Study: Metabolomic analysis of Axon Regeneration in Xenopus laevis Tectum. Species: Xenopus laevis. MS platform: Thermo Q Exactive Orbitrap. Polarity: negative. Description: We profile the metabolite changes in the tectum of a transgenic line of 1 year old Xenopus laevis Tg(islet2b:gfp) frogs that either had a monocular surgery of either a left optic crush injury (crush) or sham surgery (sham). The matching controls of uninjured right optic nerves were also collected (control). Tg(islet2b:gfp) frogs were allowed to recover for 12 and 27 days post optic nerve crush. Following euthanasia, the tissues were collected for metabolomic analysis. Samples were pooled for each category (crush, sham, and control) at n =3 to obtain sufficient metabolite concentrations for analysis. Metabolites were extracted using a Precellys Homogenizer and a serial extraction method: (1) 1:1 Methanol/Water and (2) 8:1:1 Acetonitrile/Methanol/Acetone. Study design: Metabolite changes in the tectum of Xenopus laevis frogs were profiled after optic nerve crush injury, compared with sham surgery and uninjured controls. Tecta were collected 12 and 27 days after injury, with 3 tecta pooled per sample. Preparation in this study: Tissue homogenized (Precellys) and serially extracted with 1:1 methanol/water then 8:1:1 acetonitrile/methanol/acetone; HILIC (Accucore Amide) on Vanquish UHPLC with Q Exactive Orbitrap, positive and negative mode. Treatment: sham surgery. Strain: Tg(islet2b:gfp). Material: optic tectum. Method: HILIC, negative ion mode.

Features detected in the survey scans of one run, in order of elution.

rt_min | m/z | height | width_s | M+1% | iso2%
0.27 | 195.8154 | 9.4e3 | 7 | - | -
0.27 | 422.2305 | 9.3e3 | 4 | - | -
0.27 | 174.0940 | 9.1e3 | 4 | - | -
0.27 | 156.0558 | 9.0e3 | 4 | - | -
0.27 | 161.8491 | 8.8e3 | 5 | - | -
0.27 | 182.8961 | 8.5e3 | 16 | - | -
0.27 | 196.9465 | 8.2e3 | 5 | - | -
0.27 | 258.0467 | 8.1e3 | 4 | - | -
0.27 | 471.7099 | 8.1e3 | 6 | - | -
0.27 | 186.0015 | 8.0e3 | 4 | - | -
0.27 | 159.8444 | 7.9e3 | 5 | - | -
0.27 | 253.8269 | 7.9e3 | 6 | - | -
0.27 | 179.9022 | 7.3e3 | 5 | - | -
0.27 | 264.9347 | 7.2e3 | 4 | - | -
0.27 | 157.8621 | 7.1e3 | 6 | - | -
0.27 | 256.8221 | 7.1e3 | 8 | - | -
0.27 | 163.8462 | 7.1e3 | 5 | - | -
0.27 | 258.8192 | 7.0e3 | 7 | - | -
0.27 | 192.9284 | 6.4e3 | 6 | - | -
0.27 | 166.8325 | 6.3e3 | 12 | - | -
0.27 | 179.8917 | 6.2e3 | 6 | - | -
0.27 | 199.7995 | 6.2e3 | 7 | - | -
0.27 | 142.9281 | 5.1e3 | 5 | - | -
0.27 | 177.8442 | 5.0e3 | 16 | - | -
0.27 | 311.1691 | 5.0e3 | 4 | - | -
0.27 | 187.1065 | 5.0e3 | 6 | - | -
0.27 | 249.9423 | 5.0e3 | 4 | - | -
0.27 | 504.7112 | 5.0e3 | 4 | - | -
0.27 | 246.1248 | 4.5e3 | 19 | - | -
0.27 | 118.9297 | 4.3e3 | 16 | - | -
0.27 | 115.0026 | 4.1e3 | 5 | - | -
0.27 | 252.1088 | 3.8e3 | 20 | - | -
0.27 | 126.9040 | 3.4e3 | 6 | - | -
0.27 | 208.8368 | 3.3e3 | 7 | - | -
0.27 | 165.8937 | 3.1e3 | 6 | - | -
0.27 | 116.0028 | 2.9e3 | 14 | - | -
0.27 | 135.0749 | 2.8e3 | 9 | - | -
0.27 | 221.8522 | 2.8e3 | 8 | - | -
0.27 | 130.9567 | 2.3e3 | 10 | - | -
0.27 | 301.1002 | 1.6e3 | 10 | - | -
0.27 | 472.0387 | 1.4e3 | 9 | - | -
0.29 | 212.9105 | 2.1e3 | 4 | - | -
0.31 | 150.8887 | 1.2e4 | 5 | - | -
0.33 | 160.9176 | 5.0e3 | 5 | - | -
0.36 | 138.8592 | 4.0e4 | 3 | - | -
0.36 | 187.8605 | 3.0e4 | 5 | - | -
0.36 | 107.9927 | 3.0e4 | 7 | - | -
0.36 | 180.8990 | 2.7e4 | 4 | - | -
0.36 | 68.9944 | 2.3e4 | 6 | - | -
0.36 | 105.9593 | 1.7e4 | 13 | - | -
0.36 | 248.8871 | 4.9e3 | 6 | - | -
0.36 | 96.9612 | 2.8e3 | 21 | - | -
0.38 | 180.9724 | 3.1e4 | 6 | - | -
0.38 | 102.9556 | 1.3e4 | 6 | - | -
0.38 | 196.9465 | 9.0e3 | 4 | - | -
0.38 | 129.9748 | 7.6e3 | 5 | - | -
0.38 | 152.9246 | 5.1e3 | 24 | - | -
0.38 | 104.9527 | 5.0e3 | 13 | - | -
0.38 | 166.0038 | 4.8e3 | 8 | - | -
0.38 | 217.8653 | 4.8e3 | 16 | - | -
0.38 | 118.0136 | 3.2e3 | 6 | - | -
0.38 | 105.0182 | 2.6e3 | 20 | - | -
0.38 | 131.0352 | 2.2e3 | 19 | - | -
0.38 | 100.9032 | 1.7e3 | 8 | - | -
0.38 | 113.0016 | 1.6e3 | 6 | - | -
0.38 | 336.8591 | 1.5e3 | 6 | - | -
0.38 | 240.8554 | 1.4e3 | 13 | - | -
0.40 | 87.7295 | 2.5e3 | 7 | - | -
0.40 | 288.0879 | 2.0e3 | 19 | - | -
0.41 | 91.0110 | 3.0e3 | 7 | - | -
0.41 | 100.9036 | 2.9e3 | 14 | - | -
0.41 | 90.9933 | 2.6e3 | 14 | - | -
0.41 | 352.8539 | 2.2e3 | 9 | - | -
0.41 | 190.9968 | 1.6e3 | 24 | - | -
0.41 | 245.8528 | 1.6e3 | 5 | - | -
0.43 | 177.8648 | 1.8e4 | 10 | - | -
0.43 | 189.8917 | 2.0e3 | 22 | - | -
0.43 | 153.9913 | 1.9e3 | 25 | - | -
0.47 | 164.0040 | 2.0e4 | 5 | - | -
0.48 | 144.9226 | 2.8e4 | 4 | - | -
0.48 | 93.0067 | 2.3e4 | 4 | - | -
0.48 | 196.8109 | 1.9e4 | 7 | - | -
0.48 | 134.8936 | 6.7e3 | 7 | - | -
0.48 | 92.9268 | 5.6e3 | 10 | - | -
0.48 | 195.8046 | 4.8e3 | 9 | - | -
0.48 | 131.0352 | 1.7e3 | 13 | - | -
0.50 | 352.0729 | 2.9e4 | 5 | - | -
0.50 | 84.9894 | 1.3e4 | 5 | - | -
0.50 | 148.9516 | 1.0e4 | 4 | - | -
0.50 | 518.0745 | 2.2e3 | 5 | - | -
0.50 | 87.7291 | 2.1e3 | 9 | - | -
0.50 | 210.9832 | 2.0e3 | 5 | - | -
0.50 | 118.9914 | 1.9e3 | 25 | - | -
0.52 | 87.7310 | 1.7e3 | 14 | - | -
0.52 | 408.1794 | 1.5e3 | 6 | - | -
0.52 | 121.9120 | 1.4e3 | 13 | - | -
0.54 | 180.8990 | 4.0e4 | 6 | - | -
0.54 | 214.1347 | 3.9e4 | 5 | 18 | -
0.54 | 186.1031 | 3.8e4 | 4 | - | -
0.54 | 189.8575 | 3.6e4 | 6 | - | -
0.54 | 196.8109 | 3.3e4 | 5 | - | -
0.54 | 128.9585 | 3.2e4 | 7 | - | -
0.54 | 200.1189 | 3.1e4 | 5 | 11 | -
0.54 | 68.9944 | 3.1e4 | 15 | - | -
0.54 | 157.8703 | 2.9e4 | 5 | - | -
0.54 | 443.6786 | 2.8e4 | 5 | - | -
0.54 | 256.0496 | 2.8e4 | 6 | - | -
0.54 | 158.8459 | 2.7e4 | 6 | - | -
0.54 | 248.9605 | 2.6e4 | 6 | - | -
0.54 | 191.0000 | 2.5e4 | 6 | - | -
0.54 | 231.9316 | 2.5e4 | 6 | - | -
0.54 | 105.9593 | 2.4e4 | 5 | - | -
0.54 | 437.6876 | 2.3e4 | 5 | - | -
0.54 | 173.0844 | 2.2e4 | 5 | - | -
0.54 | 159.8686 | 1.7e4 | 5 | - | -
0.54 | 166.8324 | 1.5e4 | 6 | - | -
0.54 | 469.7129 | 1.4e4 | 5 | - | -
0.54 | 161.8416 | 1.4e4 | 5 | - | -
0.54 | 316.9481 | 1.4e4 | 6 | - | -
0.54 | 146.9377 | 1.4e4 | 6 | - | -
0.54 | 194.9881 | 1.3e4 | 9 | - | -
0.54 | 178.8148 | 1.3e4 | 6 | - | -
0.54 | 467.7158 | 1.3e4 | 4 | - | -
0.54 | 189.9310 | 1.2e4 | 7 | - | -
0.54 | 115.9196 | 1.2e4 | 6 | - | -
0.54 | 129.9748 | 1.1e4 | 6 | - | -
0.54 | 181.8369 | 1.0e4 | 5 | - | -
0.54 | 445.6757 | 9.4e3 | 5 | - | -
0.54 | 176.8167 | 9.2e3 | 7 | - | -
0.54 | 236.0959 | 9.0e3 | 5 | - | -
0.54 | 118.0036 | 9.0e3 | 19 | - | -
0.54 | 222.0801 | 9.0e3 | 6 | - | -
0.54 | 471.7098 | 8.3e3 | 4 | - | -
0.54 | 253.8269 | 7.8e3 | 5 | - | -
0.54 | 173.9255 | 7.4e3 | 6 | - | -
0.54 | 203.8441 | 7.2e3 | 6 | - | -
0.54 | 190.0036 | 6.9e3 | 12 | - | -
0.54 | 260.1407 | 6.8e3 | 6 | - | -
0.54 | 256.8220 | 6.7e3 | 5 | - | -
0.54 | 345.1836 | 6.6e3 | 6 | - | -
0.54 | 258.8193 | 6.6e3 | 5 | - | -
0.54 | 197.8019 | 6.4e3 | 7 | - | -
0.54 | 119.9459 | 6.3e3 | 4 | - | -
0.54 | 199.7994 | 5.9e3 | 6 | - | -
0.54 | 182.9880 | 5.7e3 | 6 | - | -
0.54 | 225.8971 | 5.7e3 | 8 | - | -
0.54 | 413.6503 | 5.7e3 | 7 | - | -
0.54 | 153.8678 | 5.6e3 | 7 | - | -
0.54 | 268.0610 | 5.3e3 | 5 | - | -
0.54 | 248.8871 | 5.2e3 | 6 | - | -
0.54 | 179.8415 | 4.9e3 | 6 | - | -
0.54 | 117.9276 | 4.9e3 | 6 | - | -
0.54 | 221.9027 | 4.9e3 | 6 | - | -
0.54 | 465.7188 | 4.7e3 | 5 | - | -
0.54 | 188.9326 | 4.4e3 | 7 | - | -
0.54 | 261.8133 | 4.4e3 | 9 | - | -
0.54 | 125.8981 | 4.0e3 | 17 | - | -
0.54 | 238.9317 | 3.9e3 | 14 | - | -
0.54 | 321.1029 | 3.8e3 | 7 | - | -
0.54 | 124.9539 | 3.7e3 | 7 | - | -
0.54 | 185.8651 | 3.6e3 | 9 | - | -
0.54 | 159.8592 | 3.5e3 | 5 | - | -
0.54 | 473.7071 | 3.5e3 | 6 | - | -
0.54 | 219.0904 | 3.1e3 | 12 | - | -
0.54 | 236.0806 | 2.9e3 | 10 | - | -
0.54 | 183.8340 | 2.7e3 | 6 | - | -
0.54 | 146.9650 | 2.7e3 | 13 | - | -
0.54 | 232.9317 | 2.4e3 | 6 | - | -
0.54 | 114.9329 | 2.1e3 | 7 | - | -
0.54 | 318.7983 | 1.9e3 | 7 | - | -
0.54 | 395.1760 | 1.6e3 | 14 | - | -
0.54 | 409.1918 | 1.4e3 | 4 | - | -
0.57 | 128.9586 | 2.7e4 | 3 | - | -
0.57 | 142.8957 | 2.0e4 | 6 | - | -
0.57 | 123.9010 | 1.1e4 | 6 | - | -
0.57 | 264.9347 | 7.2e3 | 8 | - | -
0.57 | 192.9284 | 6.9e3 | 6 | - | -
0.57 | 144.8927 | 6.3e3 | 17 | - | -
0.57 | 98.9056 | 6.1e3 | 30 | - | -
0.57 | 84.9499 | 5.7e3 | 7 | - | -
0.57 | 187.8937 | 4.7e3 | 26 | - | -
0.57 | 195.8156 | 4.1e3 | 7 | - | -
0.57 | 194.8552 | 3.8e3 | 21 | - | -
0.57 | 146.8910 | 3.7e3 | 13 | - | -
0.57 | 180.8780 | 2.4e3 | 5 | - | -
0.57 | 244.8068 | 2.2e3 | 19 | - | -
0.57 | 197.9226 | 1.9e3 | 17 | - | -
0.57 | 113.0016 | 1.8e3 | 13 | - | -
0.59 | 107.9927 | 2.7e4 | 6 | - | -
0.59 | 102.9557 | 1.4e4 | 6 | - | -
0.59 | 196.9465 | 8.2e3 | 7 | - | -
0.59 | 100.9038 | 3.0e3 | 18 | - | -
0.59 | 154.9227 | 2.6e3 | 18 | - | -
0.59 | 200.8713 | 2.5e3 | 12 | - | -
0.59 | 110.9327 | 2.0e3 | 7 | - | -
0.59 | 112.9879 | 1.9e3 | 7 | - | -
0.62 | 189.8921 | 1.8e3 | 12 | - | -
0.64 | 298.9432 | 2.4e4 | 4 | - | -
0.64 | 105.9593 | 2.3e4 | 5 | - | -
0.64 | 177.8649 | 1.8e4 | 14 | - | -
